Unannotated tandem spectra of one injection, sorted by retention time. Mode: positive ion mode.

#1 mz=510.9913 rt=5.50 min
82.066 34
96.056 286
97.064 148
110.072 284
111.075 33
122.072 96
124.087 939
125.090 118
141.114 180
167.093 484
168.096 72
194.104 58
210.100 48
280.883 25
296.878 169
489.976 27
507.987 999
508.989 515

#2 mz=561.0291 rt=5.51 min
96.056 28
110.071 48
124.088 183
136.088 28
141.114 37
167.093 999
168.096 64
223.120 22
559.032 76
561.031 170

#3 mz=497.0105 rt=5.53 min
98.061 35
102.056 151
110.072 38
117.079 52
124.088 26
130.087 18
157.109 63
167.094 59
270.980 10
281.991 11
347.907 12
462.989 35
464.987 74
465.991 13
466.985 41
493.971 17
495.015 460
497.013 999

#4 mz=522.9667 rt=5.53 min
70.066 133
110.072 65
113.072 251
122.072 152
124.088 56
138.067 239
139.099 80
140.083 103
155.094 166
167.093 112
181.073 99
183.089 999
184.092 85
294.881 68
462.989 102
464.987 146
520.970 202
522.969 388

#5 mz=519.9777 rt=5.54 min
70.066 138
110.072 96
113.072 285
122.072 185
124.088 47
138.067 561
139.098 72
140.083 99
155.094 174
167.094 130
181.073 242
183.089 999
184.092 54
210.100 78
294.880 67
462.989 52
503.974 74
519.982 129

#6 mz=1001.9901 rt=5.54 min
462.990 24
464.987 49
495.015 475
496.019 102
497.013 999
498.016 185
499.012 421
500.015 65

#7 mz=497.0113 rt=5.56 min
88.040 16
98.061 24
102.056 172
110.072 13
117.079 55
130.087 21
157.109 56
167.094 24
270.981 12
281.990 11
283.990 11
347.908 15
462.989 43
464.987 91
465.991 14
466.986 43
495.015 467
497.013 999

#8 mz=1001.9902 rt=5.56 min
462.988 23
464.987 50
466.985 20
495.015 479
496.018 97
497.013 999
498.016 183
499.011 422
500.015 63

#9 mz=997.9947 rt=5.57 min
462.989 43
464.987 45
495.015 866
496.019 125
497.013 999
498.017 111
499.012 186

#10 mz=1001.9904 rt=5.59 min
462.988 25
464.985 47
466.983 22
495.013 486
496.017 97
497.011 999
498.015 186
499.010 414
500.013 62

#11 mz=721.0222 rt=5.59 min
167.093 66
311.111 121
324.120 95
338.135 63
348.131 51
349.115 201
350.117 36
355.162 131
363.131 143
380.158 121
381.141 999
382.145 181
383.121 50
408.153 37
424.147 55
718.038 128
719.028 202
721.023 466

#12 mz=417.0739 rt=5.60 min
96.056 127
110.071 101
122.072 27
124.087 392
167.093 999
168.096 56
393.955 37
417.074 587

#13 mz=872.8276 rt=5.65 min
291.879 94
303.916 65
317.912 87
319.910 188
321.908 77
329.912 76
331.910 170
333.908 66
390.928 461
391.932 68
392.926 999
393.930 122
394.924 402
434.918 403
435.921 67
436.916 903
437.919 128
438.914 361

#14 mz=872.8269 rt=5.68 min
291.880 94
303.915 63
317.912 85
319.910 183
321.908 79
329.912 78
331.910 167
333.908 67
390.929 470
391.932 65
392.927 999
393.930 130
394.925 398
434.918 404
435.921 64
436.917 925
437.920 126
438.914 363

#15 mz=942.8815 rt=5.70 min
124.087 41
141.113 22
167.093 621
168.095 52
503.988 54
504.972 480
505.981 197
506.970 999
507.975 214
508.968 412
509.971 65

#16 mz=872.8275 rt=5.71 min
250.994 63
291.879 100
317.913 84
319.910 182
321.908 76
329.912 80
331.910 158
333.908 64
390.928 447
391.932 66
392.926 999
393.930 125
394.925 399
434.918 403
435.921 65
436.916 898
437.919 122
438.914 366

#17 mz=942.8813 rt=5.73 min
124.087 36
141.113 20
167.092 632
168.095 49
503.987 45
504.971 475
505.980 180
506.969 999
507.974 208
508.967 406
509.970 65

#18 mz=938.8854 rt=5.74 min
124.087 41
141.113 30
167.092 731
168.095 37
503.987 123
504.971 884
505.980 250
506.969 999
507.974 118
508.967 177

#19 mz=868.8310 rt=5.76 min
250.993 83
289.880 100
291.880 89
312.010 85
317.912 193
319.909 191
329.911 177
331.910 165
390.928 999
391.931 107
392.926 987
393.929 84
394.924 165
434.917 918
435.920 111
436.915 913
437.919 92
438.914 140

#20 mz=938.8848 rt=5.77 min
124.087 50
141.113 35
167.092 755
168.095 38
503.986 141
504.970 872
505.980 263
506.968 999
507.974 121
508.967 178

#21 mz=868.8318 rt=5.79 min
250.994 96
289.881 97
291.880 91
312.011 82
317.912 189
319.911 189
329.912 172
331.910 168
390.929 999
391.932 107
392.927 979
393.930 84
394.925 163
434.919 880
435.922 99
436.917 885
437.920 79
438.915 146

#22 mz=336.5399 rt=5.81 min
82.065 32
96.056 208
97.064 111
110.072 190
124.087 604
125.090 42
141.114 186
167.093 999
168.096 83
185.104 47
194.104 43
294.879 24

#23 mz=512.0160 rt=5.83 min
96.056 145
110.072 91
124.087 413
125.090 64
167.093 999
168.096 150
171.125 29
508.970 748
509.973 227
510.016 69
512.016 49

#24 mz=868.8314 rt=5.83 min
250.995 85
289.882 105
291.881 84
312.011 85
317.913 195
319.911 209
329.913 162
331.911 156
390.929 997
391.933 113
392.928 999
393.930 82
394.926 179
434.919 940
435.923 107
436.918 954
437.922 80
438.916 152

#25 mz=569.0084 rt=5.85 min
80.050 98
110.072 276
112.051 63
122.072 999
137.083 79
155.081 74
167.093 112
197.104 452
503.972 137
504.956 135
505.969 71
534.986 86
535.997 132
536.983 193
537.993 76
538.981 81
567.010 138
569.009 307

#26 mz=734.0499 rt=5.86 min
167.093 39
320.125 101
325.128 225
326.131 33
337.151 55
338.136 182
339.140 26
352.152 105
363.131 412
364.134 64
369.178 214
370.181 34
395.157 999
396.161 162
422.169 59
438.163 119
732.053 274
734.051 589

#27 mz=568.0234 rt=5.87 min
80.050 90
110.072 201
122.072 999
123.075 63
126.067 84
139.098 73
152.083 45
154.098 45
197.104 112
501.974 186
503.972 379
504.975 73
505.970 164
534.000 179
535.998 373
537.001 73
537.996 165
568.025 84

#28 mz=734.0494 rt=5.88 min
167.093 26
320.125 65
325.128 192
326.132 31
337.152 46
338.136 161
339.139 29
352.152 96
363.131 407
364.134 66
369.178 175
370.181 32
395.157 999
396.161 163
422.169 51
438.164 103
732.054 228
734.051 529

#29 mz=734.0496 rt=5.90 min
320.125 63
325.127 231
326.130 36
337.152 60
338.135 195
352.151 82
363.131 418
364.134 64
368.170 57
369.177 228
370.181 40
395.157 999
396.160 175
422.168 68
438.163 153
439.166 33
732.053 327
734.050 754

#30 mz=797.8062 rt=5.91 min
96.056 37
110.072 28
124.087 121
167.093 999
168.096 82
795.808 101
797.807 158

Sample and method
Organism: Suberea (sponge)
Method: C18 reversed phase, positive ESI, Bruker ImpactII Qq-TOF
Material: frozen sponge tissue
Extract: dichloromethane-methanol (1:1)
Setting: Solomon Islands
Dataset: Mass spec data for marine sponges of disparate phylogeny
